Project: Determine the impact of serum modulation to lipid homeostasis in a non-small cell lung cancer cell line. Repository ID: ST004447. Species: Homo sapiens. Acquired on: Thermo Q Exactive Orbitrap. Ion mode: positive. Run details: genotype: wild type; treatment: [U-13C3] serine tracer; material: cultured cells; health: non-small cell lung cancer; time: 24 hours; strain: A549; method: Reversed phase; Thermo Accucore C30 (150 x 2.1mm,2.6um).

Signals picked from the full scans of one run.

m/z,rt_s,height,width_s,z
299.061,10,1.3e5,41,-
283.069,15,1.6e5,43,-
341.099,31,3.9e5,2,1
645.272,31,2.3e5,2,-
519.241,31,1.9e5,2,-
261.087,31,1.6e5,53,-
398.150,31,1.3e5,2,-
389.250,31,1.0e5,2,-
387.235,31,8.4e4,4,-
535.215,31,8.0e4,3,-
590.228,49,1.8e5,2,-
397.146,56,6.1e5,2,1
645.272,56,2.5e5,2,1
326.128,56,2.2e5,3,-
596.327,56,1.4e5,4,1
519.241,56,1.4e5,2,-
389.250,56,9.5e4,2,-
596.327,100,1.1e5,10,-
818.428,100,8.1e4,24,-
622.306,101,4.8e5,13,1
712.337,101,8.0e4,20,-
303.143,102,1.9e5,23,-
382.279,102,1.6e5,10,-
324.201,102,1.4e5,42,-
401.157,103,8.1e4,9,-
1164.286,103,8.0e4,10,1
542.390,103,7.8e4,26,-
442.337,104,3.8e5,11,1
498.363,104,3.2e5,11,1
440.321,104,3.0e5,21,1
384.295,104,1.7e5,22,1
616.427,104,8.8e4,19,-
367.268,104,8.7e4,8,-
1100.273,104,8.2e4,8,1
588.316,104,7.8e4,13,1
500.379,105,5.1e5,10,1
556.405,106,2.8e5,10,1
371.101,106,2.2e5,28,-
630.329,106,8.5e4,17,-
604.347,106,7.8e4,16,1
614.447,107,2.4e5,13,1
730.530,107,1.3e5,17,-
355.069,107,1.2e5,28,-
572.398,107,9.7e4,21,1
672.488,108,1.6e5,15,1
528.374,108,1.4e5,21,1
484.348,108,1.4e5,24,-
338.341,108,9.4e4,25,-
322.077,108,8.6e4,28,-
674.504,109,4.3e5,16,1
297.082,109,1.7e5,32,-
480.157,109,9.8e4,25,-
594.160,110,1.2e5,14,1
271.169,113,1.2e5,31,1
690.499,113,9.3e4,19,1
732.546,113,3.6e5,18,1
454.337,113,1.3e5,29,-
283.069,113,1.2e5,25,-
470.368,113,1.1e5,26,-
399.250,113,1.1e5,28,-
225.043,113,1.0e5,25,-
491.374,113,7.9e4,24,-
462.353,113,7.7e4,23,-
396.295,114,2.4e5,25,1
223.063,114,2.0e5,26,-
338.253,114,1.8e5,24,-
341.108,114,1.6e5,24,-
554.176,114,1.2e5,27,1
788.572,114,9.1e4,19,-
343.295,114,8.1e4,25,-
790.588,114,2.5e5,20,1
267.171,114,1.3e5,31,-
646.473,114,1.0e5,22,1
379.237,114,9.9e4,28,-
602.447,116,1.2e5,24,-
299.061,117,1.6e5,28,-
411.093,117,1.1e5,26,-
426.342,117,8.3e4,28,-
285.184,117,8.0e4,26,-
514.395,117,1.1e5,25,-
389.111,118,1.2e5,28,-
848.629,119,1.2e5,24,1
383.116,122,1.2e5,17,-
243.183,124,2.8e5,12,-
398.150,125,1.3e5,23,-
281.106,126,9.1e4,8,-
241.154,126,7.9e4,6,-
297.169,127,1.3e5,4,-
210.133,127,9.0e4,12,-
203.052,128,3.0e5,22,-
242.100,128,1.6e5,17,-
267.145,128,1.0e5,13,-
267.158,128,9.7e4,7,-
239.127,128,2.1e5,7,-
299.148,128,1.6e5,5,-
300.201,128,9.8e4,11,-
661.245,128,7.8e4,7,-
267.131,129,2.4e5,21,-
389.250,129,1.2e5,12,-
239.149,129,1.2e5,16,-
341.120,129,8.6e4,8,-
271.114,129,2.4e5,20,-
307.115,129,2.3e5,19,-
645.272,129,1.9e5,23,-
261.130,129,1.3e5,15,-
535.215,129,1.0e5,8,-
269.136,130,3.9e5,21,-
277.104,130,2.9e5,18,-
269.099,130,2.4e5,20,-
323.110,130,1.6e5,18,-
296.118,130,1.3e5,16,-
437.178,130,1.3e5,17,-
462.233,130,1.1e5,13,-
226.045,130,9.6e4,15,-
265.143,130,9.5e4,6,-
342.103,130,9.2e4,8,-
404.191,130,8.1e4,9,-
358.186,131,2.3e5,22,-
314.159,131,2.0e5,22,-
425.178,131,1.8e5,20,-
342.191,131,1.7e5,27,-
264.144,131,1.7e5,25,-
313.125,131,1.4e5,16,-
223.094,131,1.3e5,15,-
428.227,131,1.2e5,23,-
591.224,131,1.1e5,25,-
387.235,131,8.6e4,9,-
297.094,131,8.6e4,8,-
283.115,131,4.9e5,21,-
395.167,131,3.4e5,21,-
381.152,131,2.8e5,20,-
364.196,131,2.4e5,30,-
306.154,131,2.0e5,21,-
269.138,131,1.9e5,9,-
344.170,131,1.7e5,24,-
371.167,131,1.4e5,18,-
458.237,131,1.2e5,12,-
340.144,131,9.3e4,8,-
426.218,131,9.3e4,4,-
233.157,131,9.0e4,10,-
481.204,131,8.6e4,9,-
265.104,132,3.4e5,19,-
393.188,132,3.1e5,22,-
205.068,132,1.9e5,21,-
237.109,132,1.4e5,23,-
265.142,132,1.4e5,5,-
411.162,132,1.4e5,18,-
483.220,132,1.2e5,15,-
310.134,132,9.5e4,8,-
433.183,132,8.6e4,8,-
355.172,132,6.0e5,22,-
260.149,132,4.6e5,23,-
217.104,132,3.8e5,19,-
332.170,132,3.5e5,26,-
300.180,132,3.5e5,26,-
376.196,132,3.5e5,25,-
220.118,132,3.4e5,23,-
218.138,132,3.1e5,21,-
276.144,132,2.9e5,23,-
278.159,132,2.8e5,25,-
285.130,132,2.7e5,18,-
372.201,132,2.6e5,26,-
204.123,132,2.5e5,24,-
311.110,132,2.3e5,19,-
402.212,132,2.3e5,25,-
388.196,132,2.1e5,22,-
234.133,132,2.1e5,25,-
291.120,132,2.0e5,19,-
288.144,132,1.9e5,24,-
367.136,132,1.9e5,21,-
362.181,132,1.7e5,26,-
413.178,132,1.6e5,22,-
451.194,132,1.5e5,21,-
305.135,132,1.5e5,16,-
330.154,132,1.3e5,16,-
418.207,132,1.3e5,22,-
349.125,132,1.2e5,15,-
520.275,132,1.2e5,13,-
347.146,132,1.2e5,12,-
509.236,132,1.2e5,15,-
353.120,132,1.1e5,14,-
343.136,132,1.1e5,12,-
281.078,132,1.1e5,22,-
357.152,132,1.1e5,12,-
523.251,132,1.1e5,9,-
321.130,133,4.0e5,19,-
409.183,133,3.9e5,21,-
346.186,133,3.8e5,25,-
351.141,133,3.5e5,21,-
302.159,133,3.0e5,25,-
281.099,133,2.9e5,19,-
416.227,133,2.7e5,27,-
244.154,133,2.4e5,24,-
369.152,133,2.4e5,21,-
420.222,133,2.3e5,30,-
481.240,133,2.3e5,26,-
239.089,133,2.0e5,18,-
363.141,133,1.7e5,20,-
267.158,133,1.6e5,6,-
246.133,133,1.6e5,25,-
